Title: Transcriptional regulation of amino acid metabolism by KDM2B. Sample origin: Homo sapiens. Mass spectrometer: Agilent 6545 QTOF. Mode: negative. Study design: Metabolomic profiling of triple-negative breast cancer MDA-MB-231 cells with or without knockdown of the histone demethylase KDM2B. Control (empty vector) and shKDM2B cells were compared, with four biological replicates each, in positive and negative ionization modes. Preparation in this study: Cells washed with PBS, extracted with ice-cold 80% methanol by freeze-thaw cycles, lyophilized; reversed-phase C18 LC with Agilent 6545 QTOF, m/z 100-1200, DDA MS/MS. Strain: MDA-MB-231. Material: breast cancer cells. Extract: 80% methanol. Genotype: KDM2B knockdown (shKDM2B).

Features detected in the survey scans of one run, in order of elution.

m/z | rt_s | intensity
259.1552 | 690 | 3.6e4
273.1347 | 690 | 5.4e4
315.1809 | 690 | 3.4e4
278.9876 | 691 | 1.1e5
379.0395 | 691 | 7.9e4
441.0197 | 691 | 4.9e4
479.0168 | 691 | 4.3e4
336.0394 | 692 | 9.8e4
367.0028 | 692 | 9.7e4
381.1672 | 692 | 8.4e4
338.0341 | 692 | 3.8e4
271.1554 | 692 | 4.7e4
300.0629 | 693 | 1.3e5
343.0028 | 693 | 1.1e5
180.8988 | 693 | 1.0e5
244.9851 | 693 | 7.4e4
408.9925 | 693 | 5.1e4
346.0684 | 693 | 4.9e4
242.9855 | 693 | 4.6e4
281.0027 | 693 | 1.0e5
189.0352 | 693 | 5.6e4
241.1445 | 693 | 4.2e4
288.9917 | 694 | 7.3e4
117.0179 | 695 | 1.5e5
188.9324 | 695 | 5.5e4
489.1986 | 695 | 3.5e4
246.9997 | 696 | 1.2e5
411.0462 | 696 | 6.3e4
259.1185 | 696 | 5.6e4
461.0070 | 696 | 5.5e4
228.9896 | 696 | 5.4e4
331.0021 | 697 | 8.8e4
376.9857 | 697 | 5.5e4
483.0087 | 697 | 4.6e4
479.0352 | 697 | 4.4e4
497.0083 | 697 | 4.0e4
222.9994 | 697 | 9.9e4
469.0125 | 697 | 4.9e4
319.0641 | 698 | 1.2e5
206.0165 | 699 | 4.6e4
367.0195 | 699 | 9.6e4
427.0414 | 699 | 7.1e4
505.0330 | 699 | 4.1e4
245.1389 | 701 | 4.8e4
228.9896 | 702 | 4.5e4
209.0942 | 702 | 2.4e5
397.0300 | 703 | 1.2e5
310.9955 | 703 | 7.0e4
427.0206 | 703 | 6.5e4
293.0041 | 703 | 5.5e4
161.0446 | 703 | 5.5e4
473.0265 | 703 | 4.7e4
533.0268 | 703 | 4.4e4
417.0002 | 704 | 1.0e5
324.9933 | 704 | 8.8e4
347.0133 | 704 | 6.9e4
435.0284 | 704 | 6.2e4
345.0176 | 704 | 6.1e4
388.0299 | 704 | 3.9e4
489.0380 | 704 | 3.6e4
374.9903 | 704 | 7.4e4
347.0337 | 704 | 6.5e4
377.0244 | 704 | 5.7e4
459.0473 | 705 | 5.1e4
1034.5512 | 705 | 4.9e4
193.0296 | 705 | 4.9e4
116.9270 | 706 | 1.5e5
367.0028 | 707 | 9.4e4
289.1654 | 707 | 6.3e4
427.0416 | 707 | 6.2e4
446.8928 | 707 | 3.4e4
387.0259 | 708 | 3.0e5
311.0135 | 708 | 7.2e4
292.9869 | 708 | 8.4e4
215.1283 | 709 | 2.0e5
329.0044 | 709 | 1.5e5
461.0446 | 709 | 6.5e4
206.0495 | 709 | 5.6e4
207.0461 | 709 | 5.3e4
541.0153 | 709 | 3.8e4
383.0150 | 709 | 1.9e5
487.0049 | 709 | 4.1e4
287.0119 | 710 | 1.1e5
406.9970 | 710 | 8.7e4
259.1550 | 710 | 8.5e4
511.0237 | 710 | 3.8e4
188.9508 | 711 | 1.4e5
289.0085 | 711 | 7.8e4
253.1077 | 711 | 1.0e5
337.0290 | 712 | 2.3e5
193.0898 | 713 | 9.2e4
214.9928 | 713 | 5.7e4
515.0356 | 713 | 4.8e4
403.1977 | 713 | 6.8e4
427.0416 | 713 | 6.7e4
296.1476 | 714 | 5.7e4
371.0149 | 714 | 1.4e5
421.1872 | 714 | 4.6e4
489.0376 | 714 | 4.1e4
279.1271 | 715 | 1.4e5
418.2346 | 716 | 1.1e5
411.0461 | 716 | 7.5e4
372.2297 | 716 | 5.8e4
343.1588 | 716 | 4.4e4
1176.5336 | 716 | 4.0e4
414.1519 | 716 | 3.6e4
587.7628 | 717 | 1.7e5
242.9854 | 717 | 4.2e4
529.0140 | 717 | 3.9e4
326.9889 | 717 | 3.0e5
312.9906 | 717 | 6.1e4
461.0446 | 717 | 5.4e4
361.0105 | 718 | 1.9e5
369.0351 | 718 | 1.7e5
451.0026 | 718 | 1.3e5
365.0236 | 718 | 1.2e5
317.0225 | 718 | 8.9e4
258.1706 | 718 | 8.6e4
407.0160 | 718 | 8.1e4
347.0133 | 718 | 6.9e4
343.0031 | 719 | 2.1e5
339.0081 | 719 | 1.7e5
329.1897 | 719 | 5.7e4
293.0036 | 719 | 5.6e4
392.0043 | 719 | 5.1e4
339.1559 | 719 | 1.3e5
503.2146 | 719 | 9.7e4
259.1551 | 719 | 9.1e4
215.1283 | 719 | 8.2e4
281.0452 | 719 | 7.2e4
251.0538 | 719 | 5.4e4
273.1347 | 719 | 3.9e4
293.1507 | 720 | 1.5e5
173.0270 | 720 | 7.6e4
345.0178 | 720 | 5.5e4
161.0446 | 720 | 5.5e4
435.0080 | 720 | 7.7e4
186.9977 | 720 | 5.8e4
271.0011 | 721 | 1.2e5
192.9279 | 721 | 4.7e4
283.0007 | 722 | 1.2e5
537.0385 | 722 | 3.5e4
269.0850 | 722 | 2.0e5
369.0351 | 724 | 1.8e5
406.9968 | 724 | 8.6e4
139.0000 | 724 | 3.7e4
251.0926 | 724 | 2.8e5
320.9981 | 724 | 1.6e5
284.9964 | 724 | 1.0e5
511.0400 | 724 | 4.4e4
526.1662 | 724 | 3.6e4
164.8351 | 725 | 6.2e4
491.0535 | 725 | 4.5e4
403.0212 | 725 | 1.1e5
253.0102 | 725 | 6.3e4
489.0377 | 725 | 5.4e4
517.0316 | 725 | 3.8e4
300.9918 | 726 | 1.3e5
228.9895 | 727 | 4.4e4
401.0048 | 728 | 2.0e5
461.0070 | 728 | 6.3e4
206.0165 | 728 | 5.4e4
406.0203 | 728 | 5.0e4
287.1499 | 729 | 2.2e5
245.0016 | 729 | 1.1e5
344.9965 | 729 | 8.6e4
295.0003 | 729 | 8.0e4
501.0192 | 729 | 5.4e4
222.0848 | 729 | 5.4e4
279.0061 | 730 | 6.2e4
459.0474 | 730 | 5.9e4
511.0229 | 730 | 4.2e4
349.0124 | 731 | 7.3e4
192.9277 | 731 | 4.3e4
162.9814 | 731 | 8.7e4
493.0133 | 731 | 6.0e4
551.0169 | 731 | 4.2e4
368.9987 | 732 | 1.7e5
489.0208 | 732 | 5.6e4
519.0110 | 732 | 4.6e4
399.0260 | 733 | 1.0e5
402.0445 | 733 | 4.8e4
160.9754 | 733 | 5.5e4
449.0061 | 734 | 1.1e5
477.0380 | 734 | 8.5e4
241.1444 | 734 | 8.3e4
272.1867 | 734 | 7.9e4
103.9188 | 734 | 3.7e4
407.0160 | 734 | 1.0e5
466.9977 | 734 | 6.5e4
279.0062 | 735 | 6.4e4
328.9879 | 736 | 1.6e5
196.9844 | 736 | 3.8e4
362.1724 | 736 | 3.3e4
399.0090 | 736 | 9.8e4
445.0324 | 737 | 9.0e4
282.9823 | 737 | 1.7e5
389.0053 | 737 | 1.5e5
269.0019 | 737 | 4.2e4
543.0112 | 737 | 4.1e4
463.0228 | 738 | 1.2e5
315.0069 | 738 | 9.8e4
344.9795 | 739 | 1.6e5
573.0199 | 739 | 4.3e4
346.9953 | 740 | 1.5e5
311.0127 | 740 | 4.8e4
252.9900 | 740 | 3.8e4
280.9830 | 741 | 1.4e5
273.1711 | 741 | 6.5e4
356.9993 | 741 | 2.4e5
553.0138 | 741 | 3.4e4
271.1554 | 742 | 1.1e5
401.0885 | 744 | 3.1e5
283.0006 | 744 | 8.6e4
285.1706 | 744 | 4.5e4
370.9948 | 744 | 1.3e5
268.9856 | 744 | 1.1e5
299.0122 | 744 | 5.4e4
367.0194 | 745 | 1.2e5
293.0505 | 745 | 1.2e5
329.0040 | 745 | 9.9e4
288.9917 | 745 | 9.0e4
413.0049 | 745 | 9.0e4
313.0105 | 745 | 6.8e4
561.0200 | 745 | 3.8e4
429.0365 | 745 | 1.4e5
445.0315 | 745 | 8.5e4
489.0372 | 745 | 5.3e4
281.1430 | 746 | 7.2e4
365.0040 | 747 | 9.6e4
279.0061 | 747 | 6.1e4
537.0383 | 747 | 3.9e4
335.0133 | 747 | 1.4e5
295.0004 | 747 | 8.3e4
411.0455 | 747 | 7.6e4
193.0297 | 747 | 6.2e4
491.0172 | 747 | 5.6e4
517.0313 | 747 | 5.0e4
402.0446 | 747 | 4.5e4
194.0297 | 747 | 4.3e4
473.1923 | 748 | 1.7e5
321.0571 | 748 | 1.3e5
206.0165 | 748 | 6.0e4
207.0461 | 748 | 6.0e4
243.0056 | 748 | 4.4e4
401.0048 | 749 | 1.8e5
213.1488 | 749 | 5.4e4
287.1500 | 749 | 5.0e4
433.0110 | 750 | 1.9e5
344.9796 | 750 | 1.1e5
553.0135 | 750 | 3.5e4
365.0237 | 751 | 9.7e4
238.0717 | 751 | 7.1e4
453.0158 | 751 | 2.1e5
240.9901 | 751 | 1.8e5
279.0525 | 751 | 7.7e4
311.1326 | 751 | 5.3e4
351.1565 | 752 | 8.7e4
309.1018 | 752 | 6.0e4
512.2695 | 752 | 5.8e4
206.0494 | 752 | 5.8e4
305.1505 | 752 | 5.1e4
199.1331 | 753 | 8.4e4
269.1394 | 753 | 5.7e4
231.1599 | 753 | 3.3e4
360.9943 | 753 | 2.1e5
331.0457 | 753 | 7.5e4
521.0075 | 753 | 4.3e4
379.0012 | 754 | 1.9e5
397.0113 | 754 | 9.4e4
509.0434 | 754 | 6.7e4
297.1347 | 754 | 5.0e4
332.9984 | 755 | 1.1e5
417.2137 | 755 | 1.2e5
229.1440 | 755 | 4.0e4
310.9947 | 757 | 6.0e4
353.0039 | 757 | 1.7e5
338.9887 | 757 | 1.7e5
406.9963 | 757 | 1.1e5
464.1866 | 757 | 4.3e4
288.9918 | 758 | 9.4e4
206.0165 | 758 | 5.6e4
490.9982 | 758 | 4.6e4
286.2022 | 758 | 3.4e4
420.0359 | 758 | 3.4e4
347.2438 | 759 | 4.1e4
228.9896 | 759 | 4.0e4
376.9852 | 759 | 1.8e5
201.1127 | 760 | 5.6e4
116.9270 | 761 | 1.7e5
265.0325 | 761 | 7.6e4
565.0319 | 761 | 4.2e4
465.0181 | 761 | 2.0e5
374.9901 | 761 | 1.8e5
371.0147 | 761 | 1.3e5
365.0236 | 761 | 8.7e4
259.1551 | 761 | 6.8e4
523.0237 | 761 | 5.7e4
521.0436 | 762 | 5.8e4
293.0030 | 762 | 4.6e4
227.1283 | 762 | 3.6e4
499.0039 | 763 | 9.1e4
303.0076 | 763 | 8.4e4
569.0451 | 763 | 3.6e4
871.4962 | 763 | 6.5e4
268.9855 | 763 | 5.6e4
299.1860 | 763 | 4.5e4
201.1488 | 763 | 3.4e4
272.1867 | 764 | 8.0e4
303.1817 | 764 | 4.8e4
438.0260 | 764 | 4.0e4
297.1470 | 764 | 6.6e4
331.0013 | 765 | 9.1e4
244.9851 | 765 | 7.4e4
209.1539 | 765 | 6.3e4
244.0016 | 765 | 5.5e4
192.9279 | 765 | 4.5e4
298.9933 | 766 | 1.2e5
393.0177 | 766 | 1.0e5
264.9910 | 766 | 8.6e4
509.0244 | 768 | 7.9e4
506.1783 | 768 | 4.7e4
521.0078 | 769 | 4.6e4
425.0248 | 770 | 8.9e4
161.0445 | 770 | 5.9e4
285.1706 | 770 | 3.5e4
116.0339 | 770 | 1.1e5
279.0061 | 770 | 7.0e4
369.0350 | 771 | 1.5e5
339.0072 | 771 | 1.1e5
531.0106 | 771 | 1.1e5
365.0038 | 771 | 1.0e5
577.0315 | 771 | 9.5e4
477.0380 | 771 | 9.4e4
279.0527 | 771 | 7.5e4
164.8350 | 771 | 5.7e4
408.9921 | 772 | 2.3e5
356.9984 | 772 | 1.6e5
513.0183 | 772 | 1.2e5
397.0109 | 772 | 1.1e5
431.0157 | 772 | 1.0e5
425.0064 | 772 | 9.1e4
493.0132 | 772 | 7.9e4
509.0435 | 772 | 7.4e4
488.0234 | 772 | 5.4e4
424.0112 | 772 | 5.1e4
583.0237 | 772 | 4.8e4
229.0087 | 772 | 4.7e4
587.0366 | 772 | 4.6e4
615.0282 | 772 | 4.1e4
287.1505 | 772 | 3.8e4
399.2017 | 772 | 3.5e4
419.0329 | 772 | 2.3e5
415.0208 | 772 | 1.6e5
370.9948 | 772 | 1.6e5
481.0133 | 772 | 1.2e5
459.0277 | 772 | 8.8e4
559.0408 | 772 | 8.6e4
488.9998 | 772 | 5.7e4
257.1760 | 772 | 5.0e4
452.0420 | 772 | 3.3e4
437.0233 | 773 | 2.9e5
116.9270 | 773 | 1.8e5
485.3601 | 773 | 1.8e5
325.0092 | 773 | 1.4e5
407.0148 | 773 | 1.0e5
388.1062 | 773 | 9.9e4
427.0206 | 773 | 9.7e4
288.1816 | 773 | 9.5e4
381.0174 | 773 | 9.0e4
349.0109 | 773 | 8.1e4
300.1341 | 773 | 7.6e4
348.2002 | 773 | 7.6e4
372.1341 | 773 | 7.4e4
541.0505 | 773 | 7.0e4
310.9944 | 773 | 6.3e4
225.1491 | 773 | 4.6e4
342.1011 | 773 | 3.6e4
195.8101 | 773 | 3.3e4
469.0292 | 774 | 2.8e5
447.0273 | 774 | 1.9e5
457.0311 | 774 | 8.6e4
340.1534 | 774 | 5.4e4
385.0109 | 774 | 1.5e5
399.0260 | 774 | 1.2e5
533.0069 | 774 | 9.6e4
317.0029 | 774 | 9.3e4
327.0068 | 774 | 8.3e4
187.0426 | 775 | 3.9e4
253.0103 | 775 | 3.8e4
197.0025 | 776 | 3.4e4
347.1974 | 777 | 1.5e5
545.0260 | 777 | 9.6e4
633.0202 | 777 | 3.6e4
193.0990 | 778 | 1.9e5
369.0349 | 778 | 1.3e5
318.0677 | 778 | 8.4e4
251.0533 | 778 | 8.0e4
573.0196 | 778 | 5.2e4
470.0327 | 778 | 4.8e4
